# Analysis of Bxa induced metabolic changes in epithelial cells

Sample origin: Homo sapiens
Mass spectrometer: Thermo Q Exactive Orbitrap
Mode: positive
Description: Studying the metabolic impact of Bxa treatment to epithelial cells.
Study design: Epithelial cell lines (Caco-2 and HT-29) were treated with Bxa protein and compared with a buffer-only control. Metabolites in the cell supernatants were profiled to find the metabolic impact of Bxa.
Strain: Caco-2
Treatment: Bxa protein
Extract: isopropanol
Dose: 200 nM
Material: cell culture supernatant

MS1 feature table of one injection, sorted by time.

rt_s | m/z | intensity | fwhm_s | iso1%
158 | 144.048 | 2.2e4 | 7 | -
158 | 160.039 | 1.1e5 | 2 | -
160 | 179.041 | 1.8e5 | 33 | -
160 | 177.043 | 1.8e5 | 5 | -
161 | 548.504 | 3.6e4 | 11 | -
161 | 335.087 | 1.7e4 | 3 | -
161 | 202.086 | 2.4e4 | 9 | -
163 | 259.189 | 8.6e4 | 8 | 13
163 | 202.107 | 1.1e5 | 3 | -
163 | 160.039 | 2.7e4 | 4 | -
164 | 220.111 | 3.8e4 | 4 | -
164 | 160.039 | 3.7e4 | 3 | -
165 | 202.107 | 1.4e5 | 2 | -
165 | 200.092 | 3.1e4 | 19 | -
166 | 242.100 | 1.3e5 | 5 | -
167 | 202.107 | 1.8e5 | 1 | -
167 | 127.050 | 8.4e4 | 15 | 6
167 | 220.111 | 7.8e4 | 4 | -
167 | 220.107 | 2.0e4 | 4 | -
168 | 222.124 | 2.7e4 | 14 | -
168 | 317.139 | 1.2e5 | 22 | -
168 | 363.194 | 4.8e4 | 18 | -
168 | 469.197 | 1.7e4 | 5 | -
169 | 340.118 | 2.6e4 | 10 | -
169 | 192.052 | 6.6e4 | 7 | -
170 | 447.215 | 8.6e4 | 4 | -
170 | 221.115 | 4.3e4 | 6 | -
170 | 446.218 | 2.0e4 | 5 | -
170 | 196.170 | 1.6e5 | 1 | -
170 | 184.097 | 8.8e4 | 11 | 10
170 | 324.092 | 6.9e4 | 17 | -
170 | 323.096 | 1.8e4 | 14 | -
170 | 461.211 | 1.7e4 | 7 | -
171 | 90.055 | 7.8e4 | 13 | -
172 | 192.052 | 7.9e4 | 1 | -
172 | 220.113 | 6.4e4 | 7 | -
172 | 221.115 | 3.7e4 | 7 | -
172 | 220.129 | 1.7e4 | 3 | -
172 | 196.170 | 1.7e5 | 2 | -
172 | 220.112 | 9.6e4 | 9 | -
172 | 165.112 | 5.9e4 | 15 | -
176 | 144.102 | 1.8e4 | 58 | -
178 | 245.118 | 1.8e4 | 21 | -
179 | 319.139 | 9.2e4 | 22 | -
180 | 113.034 | 4.5e4 | 14 | -
181 | 220.124 | 1.8e4 | 3 | -
182 | 246.114 | 8.1e4 | 25 | -
184 | 238.107 | 2.0e4 | 13 | -
184 | 156.081 | 1.8e4 | 8 | -
185 | 146.081 | 1.4e5 | 3 | -
186 | 100.076 | 5.5e4 | 24 | -
186 | 166.097 | 1.7e4 | 18 | -
187 | 420.551 | 1.9e4 | 19 | -
187 | 417.555 | 1.7e4 | 35 | -
187 | 146.081 | 1.6e5 | 2 | 6
188 | 419.553 | 2.3e4 | 27 | -
188 | 670.184 | 1.7e4 | 9 | -
188 | 128.071 | 4.3e4 | 20 | -
188 | 616.177 | 3.7e4 | 11 | 45
188 | 392.052 | 1.9e4 | 14 | -
189 | 179.041 | 1.5e5 | 4 | -
189 | 266.104 | 7.6e4 | 10 | -
189 | 146.081 | 1.6e5 | 2 | -
190 | 669.181 | 3.8e4 | 10 | -
190 | 418.554 | 2.5e4 | 18 | -
190 | 265.108 | 1.8e4 | 10 | -
190 | 576.411 | 1.7e4 | 17 | 34
190 | 114.091 | 1.3e5 | 1 | -
191 | 146.081 | 1.6e5 | 9 | -
191 | 611.055 | 1.7e4 | 37 | -
191 | 152.118 | 2.3e4 | 55 | -
193 | 179.041 | 1.4e5 | 2 | -
194 | 124.087 | 6.9e4 | 9 | -
194 | 172.097 | 3.0e4 | 14 | -
194 | 88.064 | 1.8e4 | 35 | -
196 | 177.044 | 1.6e5 | 40 | -
196 | 179.041 | 1.5e5 | 2 | -
197 | 116.045 | 2.4e4 | 18 | -
197 | 160.076 | 7.6e4 | 11 | -
197 | 176.078 | 3.1e4 | 20 | -
200 | 124.087 | 1.3e5 | 14 | 7
200 | 227.175 | 1.9e4 | 8 | -
201 | 195.088 | 2.3e4 | 72 | -
201 | 203.081 | 1.2e5 | 23 | -
201 | 124.039 | 5.1e4 | 10 | -
202 | 160.043 | 8.4e4 | 3 | -
203 | 81.045 | 2.2e4 | 54 | -
205 | 159.051 | 8.6e4 | 20 | -
205 | 153.041 | 6.4e4 | 2 | -
205 | 211.071 | 7.8e4 | 17 | -
206 | 192.052 | 9.3e4 | 43 | -
206 | 247.093 | 4.0e4 | 13 | -
206 | 208.099 | 4.2e4 | 19 | -
206 | 185.116 | 2.0e4 | 1 | -
207 | 412.106 | 2.2e4 | 5 | -
207 | 235.133 | 2.0e4 | 67 | -
207 | 380.337 | 1.9e4 | 77 | -
207 | 411.110 | 1.8e4 | 5 | -
207 | 209.153 | 3.2e4 | 15 | -
207 | 307.136 | 5.9e4 | 13 | -
207 | 115.050 | 2.7e4 | 15 | -
208 | 308.132 | 1.1e5 | 13 | 10
208 | 452.395 | 2.9e4 | 82 | -
209 | 250.988 | 1.6e5 | 75 | -
209 | 310.148 | 4.9e4 | 9 | -
209 | 309.151 | 2.5e4 | 7 | -
209 | 400.254 | 1.7e4 | 24 | -
209 | 179.041 | 1.5e5 | 10 | -
209 | 426.141 | 4.8e4 | 21 | -
210 | 223.988 | 2.3e4 | 92 | -
210 | 151.168 | 1.8e4 | 12 | -
211 | 211.189 | 1.9e5 | 13 | -
211 | 153.041 | 1.7e5 | 6 | -
211 | 124.059 | 1.2e5 | 2 | -
211 | 413.125 | 4.2e4 | 9 | -
211 | 414.122 | 4.2e4 | 13 | -
211 | 456.126 | 1.1e5 | 25 | 24
212 | 285.083 | 5.9e4 | 21 | -
212 | 212.193 | 1.9e4 | 11 | -
213 | 439.117 | 2.6e4 | 22 | -
214 | 147.931 | 7.3e4 | 8 | -
214 | 196.170 | 1.8e5 | 4 | -
214 | 190.957 | 4.6e4 | 8 | -
214 | 188.958 | 4.4e4 | 9 | -
215 | 149.931 | 6.5e4 | 8 | -
215 | 210.114 | 4.3e4 | 10 | -
215 | 193.088 | 3.1e4 | 12 | -
215 | 125.059 | 2.2e4 | 13 | -
216 | 314.088 | 1.1e5 | 17 | 5
216 | 192.052 | 8.3e4 | 3 | -
217 | 80.049 | 4.9e4 | 13 | -
218 | 313.092 | 6.0e4 | 17 | -
219 | 124.052 | 7.9e4 | 12 | -
219 | 196.170 | 1.8e5 | 4 | -
221 | 151.096 | 8.9e4 | 2 | -
222 | 192.052 | 8.4e4 | 4 | -
222 | 687.216 | 5.0e4 | 5 | 37
222 | 549.508 | 1.7e4 | 50 | -
223 | 196.170 | 1.7e5 | 4 | -
223 | 151.096 | 1.4e5 | 2 | -
224 | 203.081 | 9.8e4 | 4 | -
224 | 296.115 | 9.0e4 | 21 | 11
224 | 192.052 | 8.8e4 | 23 | -
224 | 548.504 | 4.0e4 | 26 | -
224 | 295.119 | 2.3e4 | 21 | -
226 | 123.058 | 2.5e4 | 5 | -
226 | 168.123 | 2.5e4 | 13 | -
227 | 203.081 | 1.0e5 | 3 | -
227 | 196.170 | 1.9e5 | 2 | -
227 | 89.060 | 2.3e4 | 14 | -
227 | 151.096 | 1.7e5 | 10 | -
227 | 173.078 | 3.4e4 | 12 | -
228 | 394.353 | 3.1e4 | 74 | -
228 | 313.105 | 3.5e4 | 15 | -
228 | 469.393 | 2.1e4 | 34 | -
229 | 439.383 | 2.4e4 | 79 | -
229 | 196.170 | 1.9e5 | 7 | -
231 | 468.390 | 6.6e4 | 56 | -
231 | 482.406 | 1.3e5 | 60 | -
231 | 424.364 | 4.9e4 | 84 | -
232 | 438.379 | 8.5e4 | 83 | -
232 | 496.421 | 4.7e4 | 59 | 31
233 | 515.170 | 1.1e5 | 29 | -
233 | 483.409 | 3.6e4 | 40 | -
233 | 203.081 | 1.1e5 | 7 | -
234 | 528.180 | 5.7e4 | 22 | 29
235 | 121.040 | 2.2e4 | 10 | -
235 | 146.060 | 1.9e4 | 9 | -
235 | 516.173 | 2.7e4 | 23 | -
235 | 433.315 | 1.7e4 | 11 | -
236 | 139.050 | 2.2e4 | 11 | -
237 | 203.081 | 1.1e5 | 5 | -
237 | 414.301 | 3.8e4 | 11 | -
238 | 432.311 | 5.5e4 | 11 | -
239 | 163.133 | 7.9e4 | 74 | -
239 | 196.170 | 1.8e5 | 33 | -
239 | 450.322 | 5.0e4 | 12 | -
240 | 609.058 | 4.8e4 | 45 | -
240 | 456.180 | 2.0e4 | 15 | -
241 | 527.435 | 3.9e4 | 36 | -
241 | 513.420 | 2.1e4 | 37 | -
242 | 607.061 | 8.1e4 | 45 | -
242 | 540.448 | 5.0e4 | 41 | -
242 | 155.045 | 2.2e4 | 13 | -
243 | 526.432 | 1.3e5 | 38 | -
243 | 203.081 | 1.0e5 | 28 | -
243 | 209.056 | 8.0e4 | 14 | -
243 | 512.416 | 6.7e4 | 40 | -
243 | 660.064 | 5.5e4 | 47 | -
243 | 541.451 | 1.7e4 | 33 | -
244 | 181.038 | 8.3e4 | 39 | -
244 | 246.080 | 2.6e4 | 13 | -
245 | 392.052 | 3.7e4 | 39 | -
245 | 158.081 | 4.0e4 | 13 | -
245 | 301.075 | 1.9e4 | 24 | -
246 | 195.123 | 1.2e5 | 2 | -
246 | 380.049 | 1.7e4 | 21 | -
246 | 417.556 | 3.5e4 | 41 | -
246 | 367.548 | 2.8e4 | 36 | -
247 | 181.038 | 9.2e4 | 5 | -
248 | 176.071 | 9.5e4 | 5 | 11
248 | 302.071 | 7.5e4 | 26 | -
248 | 335.106 | 1.0e5 | 5 | -
249 | 603.067 | 5.0e4 | 42 | -
249 | 664.058 | 2.1e4 | 44 | -
249 | 605.064 | 8.3e4 | 49 | -
249 | 394.049 | 2.5e4 | 32 | -
249 | 217.105 | 2.1e4 | 11 | -
250 | 557.053 | 2.8e4 | 47 | -
250 | 553.558 | 2.0e4 | 23 | -
251 | 656.070 | 3.2e4 | 44 | -
251 | 181.038 | 1.1e5 | 3 | -
251 | 386.147 | 4.3e4 | 23 | -
251 | 353.048 | 2.9e4 | 37 | -
252 | 473.554 | 3.0e4 | 35 | -
252 | 397.045 | 3.0e4 | 45 | -
252 | 470.559 | 2.0e4 | 33 | -
252 | 716.062 | 9.1e4 | 59 | -
252 | 442.060 | 7.1e4 | 59 | -
252 | 420.551 | 3.5e4 | 37 | -
252 | 611.055 | 2.0e4 | 37 | -
252 | 557.446 | 2.0e4 | 29 | -
252 | 79.229 | 3.7e4 | 63 | -
252 | 471.557 | 3.1e4 | 47 | -
253 | 79.008 | 3.1e4 | 63 | -
253 | 79.451 | 2.8e4 | 64 | -
253 | 196.126 | 1.7e4 | 12 | -
253 | 501.055 | 1.6e5 | 57 | -
253 | 550.064 | 1.1e5 | 55 | -
253 | 556.055 | 7.8e4 | 51 | -
253 | 418.554 | 4.5e4 | 42 | -
253 | 393.051 | 1.8e5 | 52 | -
253 | 658.067 | 5.1e4 | 46 | -
254 | 158.027 | 7.4e4 | 12 | -
254 | 181.038 | 1.1e5 | 6 | -
254 | 495.063 | 5.5e4 | 55 | -
254 | 584.474 | 3.8e4 | 34 | 36
255 | 662.061 | 4.1e4 | 49 | -
255 | 497.061 | 1.6e5 | 57 | -
255 | 628.500 | 2.4e4 | 28 | -
255 | 570.458 | 9.9e4 | 34 | 32
255 | 556.442 | 5.9e4 | 27 | -
255 | 291.038 | 2.1e4 | 48 | -
255 | 313.546 | 2.0e4 | 45 | -
256 | 130.159 | 5.9e4 | 13 | -
256 | 153.041 | 3.3e4 | 11 | -
256 | 88.064 | 3.2e4 | 44 | -
256 | 134.045 | 1.9e4 | 5 | -
257 | 176.055 | 4.6e4 | 4 | -
257 | 158.045 | 2.2e4 | 5 | -
257 | 79.230 | 2.7e4 | 64 | -
257 | 79.008 | 2.3e4 | 63 | -
257 | 604.066 | 2.2e4 | 41 | -
257 | 296.135 | 2.2e4 | 9 | -
257 | 79.452 | 2.1e4 | 64 | -
257 | 723.053 | 2.1e4 | 58 | -
257 | 558.052 | 1.9e4 | 37 | -
258 | 130.159 | 6.2e4 | 2 | -
258 | 552.560 | 2.1e4 | 18 | -
258 | 416.557 | 1.7e4 | 11 | -
258 | 395.048 | 9.3e4 | 51 | -
259 | 285.083 | 2.7e4 | 11 | -
259 | 551.062 | 1.5e5 | 53 | -
259 | 448.051 | 1.4e5 | 59 | -
259 | 721.056 | 8.5e4 | 67 | -
259 | 389.057 | 7.5e4 | 47 | -
259 | 419.553 | 4.4e4 | 43 | -
259 | 234.041 | 3.9e4 | 45 | -
259 | 421.550 | 2.0e4 | 36 | -
259 | 288.299 | 2.0e4 | 4 | -
259 | 290.002 | 1.7e4 | 58 | -
260 | 500.055 | 1.8e4 | 24 | -
260 | 450.048 | 5.7e4 | 47 | -
260 | 718.023 | 2.1e4 | 54 | -
260 | 181.038 | 1.2e5 | 10 | -
260 | 503.052 | 7.4e4 | 62 | -
260 | 528.180 | 4.9e4 | 6 | -
260 | 720.020 | 1.8e4 | 104 | -
261 | 714.066 | 1.5e5 | 59 | -
261 | 289.041 | 1.2e5 | 56 | -
261 | 311.549 | 3.5e4 | 45 | -
261 | 166.097 | 2.5e4 | 52 | -
261 | 232.044 | 8.2e4 | 49 | -
261 | 344.042 | 5.7e4 | 61 | -
261 | 472.556 | 3.6e4 | 34 | -
261 | 615.488 | 2.7e4 | 21 | -
262 | 365.551 | 6.3e4 | 45 | -
262 | 230.047 | 6.1e4 | 47 | -
262 | 363.554 | 2.9e4 | 36 | -
262 | 310.550 | 2.1e4 | 36 | -
262 | 364.552 | 6.2e4 | 37 | -
262 | 606.063 | 3.7e4 | 46 | -
262 | 707.076 | 1.4e5 | 63 | -
262 | 600.469 | 4.8e4 | 20 | 34
262 | 312.547 | 3.0e4 | 46 | -
263 | 712.069 | 1.4e5 | 57 | -
263 | 555.056 | 1.0e5 | 51 | -
263 | 130.159 | 6.4e4 | 5 | -
263 | 718.059 | 4.3e4 | 56 | -
263 | 71.037 | 3.1e4 | 46 | -
263 | 505.049 | 2.5e4 | 53 | -
263 | 672.526 | 1.8e4 | 24 | -
263 | 614.484 | 7.3e4 | 27 | -
263 | 366.549 | 4.9e4 | 36 | -
263 | 474.553 | 2.1e4 | 28 | -
264 | 445.056 | 5.3e4 | 44 | -
264 | 447.053 | 4.3e4 | 46 | -
264 | 608.060 | 3.0e4 | 35 | -
264 | 158.027 | 9.4e4 | 8 | -
264 | 341.046 | 3.8e4 | 38 | -
264 | 549.065 | 3.0e4 | 38 | -
264 | 196.067 | 2.8e4 | 38 | -
265 | 550.629 | 3.2e4 | 14 | -
265 | 548.067 | 1.7e4 | 37 | -
265 | 339.049 | 8.3e4 | 43 | -
265 | 449.049 | 1.7e4 | 17 | -
266 | 130.159 | 7.8e4 | 4 | -
266 | 443.059 | 1.9e4 | 17 | -
267 | 243.098 | 1.8e4 | 10 | -
267 | 196.170 | 1.4e5 | 2 | -
267 | 158.027 | 9.9e4 | 2 | -
268 | 337.052 | 4.5e4 | 36 | -
269 | 158.027 | 1.0e5 | 1 | -
269 | 194.070 | 3.3e4 | 36 | -
269 | 331.109 | 1.7e4 | 8 | -
269 | 181.038 | 1.1e5 | 5 | -
269 | 307.111 | 6.4e4 | 11 | -
269 | 658.511 | 4.4e4 | 26 | 37
269 | 288.299 | 3.3e4 | 2 | -
270 | 368.164 | 2.7e4 | 12 | -
270 | 139.050 | 3.9e4 | 7 | -
270 | 324.138 | 5.8e4 | 13 | -
270 | 326.125 | 5.3e4 | 12 | -
271 | 361.080 | 2.0e4 | 10 | -
271 | 288.280 | 3.5e4 | 11 | -
271 | 311.133 | 2.9e4 | 10 | -
271 | 177.102 | 2.4e4 | 9 | -
272 | 311.123 | 1.2e5 | 10 | 17
272 | 203.081 | 8.7e4 | 5 | -
272 | 288.300 | 3.3e4 | 2 | -
272 | 343.088 | 1.1e5 | 11 | 16
272 | 196.170 | 1.4e5 | 5 | -
272 | 231.149 | 6.4e4 | 11 | 16
273 | 102.128 | 7.2e4 | 14 | -
273 | 359.083 | 5.7e4 | 10 | 21
273 | 257.059 | 1.9e4 | 7 | -
273 | 652.516 | 3.3e4 | 8 | 45
274 | 178.086 | 3.1e4 | 9 | -
275 | 158.027 | 1.2e5 | 7 | -
275 | 182.081 | 5.2e4 | 6 | 14
275 | 316.310 | 2.0e4 | 9 | -
275 | 130.159 | 1.1e5 | 8 | -
275 | 181.038 | 1.1e5 | 3 | -
275 | 288.280 | 4.5e4 | 8 | -
276 | 170.154 | 1.7e4 | 29 | -
276 | 174.055 | 2.9e4 | 6 | -
277 | 137.046 | 3.5e4 | 7 | -
277 | 288.299 | 5.4e4 | 6 | -
277 | 316.310 | 2.4e4 | 4 | -
278 | 392.316 | 7.2e4 | 14 | -
278 | 354.052 | 1.8e4 | 13 | -
278 | 314.306 | 3.3e4 | 16 | 19
278 | 316.332 | 2.1e4 | 7 | -
278 | 420.348 | 2.9e4 | 10 | 35
278 | 202.217 | 1.8e4 | 10 | -
279 | 393.320 | 1.9e4 | 10 | -
279 | 196.170 | 1.4e5 | 3 | -
279 | 102.128 | 8.4e4 | 5 | -
279 | 288.280 | 6.4e4 | 7 | -
279 | 316.311 | 2.9e4 | 7 | -
279 | 334.311 | 1.9e4 | 9 | -
279 | 203.931 | 1.9e4 | 16 | -
279 | 158.027 | 1.1e5 | 4 | -
279 | 108.081 | 2.0e4 | 28 | -
280 | 344.316 | 2.6e4 | 11 | 24
280 | 251.047 | 1.9e4 | 3 | -
281 | 374.327 | 3.0e4 | 9 | 21
281 | 258.279 | 2.2e4 | 11 | -
281 | 260.165 | 4.5e4 | 22 | -
281 | 286.274 | 8.6e4 | 13 | 18
281 | 186.222 | 5.2e4 | 12 | -
281 | 72.072 | 1.9e4 | 11 | -
282 | 122.096 | 4.2e4 | 10 | -
282 | 304.285 | 2.4e4 | 9 | -
282 | 245.267 | 2.3e4 | 9 | -
282 | 360.348 | 1.7e4 | 8 | 33
282 | 344.353 | 1.7e4 | 9 | -
282 | 130.159 | 1.6e5 | 4 | 7
282 | 225.160 | 3.0e4 | 14 | -
282 | 284.331 | 2.0e4 | 12 | 26
282 | 181.038 | 1.1e5 | 8 | -
282 | 332.316 | 5.1e4 | 7 | 24
283 | 244.264 | 1.4e5 | 11 | -
283 | 276.075 | 8.1e4 | 4 | -
283 | 272.295 | 6.0e4 | 11 | -
283 | 258.064 | 2.0e4 | 6 | -
283 | 464.283 | 4.6e4 | 2 | 29
283 | 126.022 | 3.9e4 | 2 | -
283 | 302.269 | 1.8e4 | 10 | -
283 | 517.331 | 7.4e4 | 3 | 28
